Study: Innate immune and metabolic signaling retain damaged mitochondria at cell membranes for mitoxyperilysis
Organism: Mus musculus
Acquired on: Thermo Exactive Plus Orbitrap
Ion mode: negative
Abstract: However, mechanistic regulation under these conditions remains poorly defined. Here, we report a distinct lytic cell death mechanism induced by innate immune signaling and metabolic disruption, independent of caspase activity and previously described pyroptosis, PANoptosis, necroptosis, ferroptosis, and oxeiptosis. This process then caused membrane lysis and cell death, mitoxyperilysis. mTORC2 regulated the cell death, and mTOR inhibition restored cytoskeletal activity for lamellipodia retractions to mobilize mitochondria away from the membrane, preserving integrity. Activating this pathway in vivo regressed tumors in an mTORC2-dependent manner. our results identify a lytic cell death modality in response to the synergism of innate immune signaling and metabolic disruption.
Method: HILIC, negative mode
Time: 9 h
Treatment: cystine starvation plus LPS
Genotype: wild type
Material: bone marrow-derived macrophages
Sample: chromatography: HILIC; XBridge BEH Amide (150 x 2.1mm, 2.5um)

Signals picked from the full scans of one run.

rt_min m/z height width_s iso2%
10.05 293.1140 5.1e4 27 -
10.05 122.0328 3.4e4 61 -
10.09 739.5548 3.9e5 10 28
10.09 122.0612 1.8e5 46 -
10.09 847.6514 9.6e4 15 -
10.09 301.1071 6.7e4 41 -
10.09 236.0330 6.4e4 43 -
10.09 688.4946 5.9e4 10 -
10.09 86.0246 3.1e4 12 -
10.09 108.0453 3.1e4 44 -
10.09 251.0670 2.9e4 12 -
10.13 357.0715 8.2e5 19 40
10.13 283.2640 2.7e5 165 -
10.13 424.1546 2.6e5 12 -
10.13 335.1611 2.2e5 17 -
10.13 460.1314 1.0e5 12 -
10.13 819.6180 9.5e4 12 -
10.13 384.0902 7.0e4 19 -
10.13 273.0547 3.2e4 10 -
10.17 307.1121 7.5e5 103 -
10.17 343.0888 9.0e4 20 -
10.17 154.0371 3.3e4 22 -
10.17 345.0860 3.1e4 27 -
10.17 196.0285 3.1e4 86 -
10.21 765.5720 3.8e5 10 32
10.21 97.0294 1.4e5 17 -
10.21 789.6157 7.0e4 12 -
10.21 161.0820 3.9e4 29 -
10.21 281.1028 3.2e4 12 -
10.26 87.0449 1.8e5 158 -
10.26 751.5566 1.2e5 15 41
10.26 853.4588 9.9e4 20 94
10.26 143.0713 7.6e4 219 -
10.26 185.0819 7.4e4 144 -
10.26 289.1225 7.2e4 17 -
10.26 445.2125 7.0e4 12 -
10.26 764.5602 6.2e4 15 -
10.26 831.5898 4.9e4 10 -
10.26 384.1329 4.7e4 15 -
10.26 775.6004 4.4e4 10 -
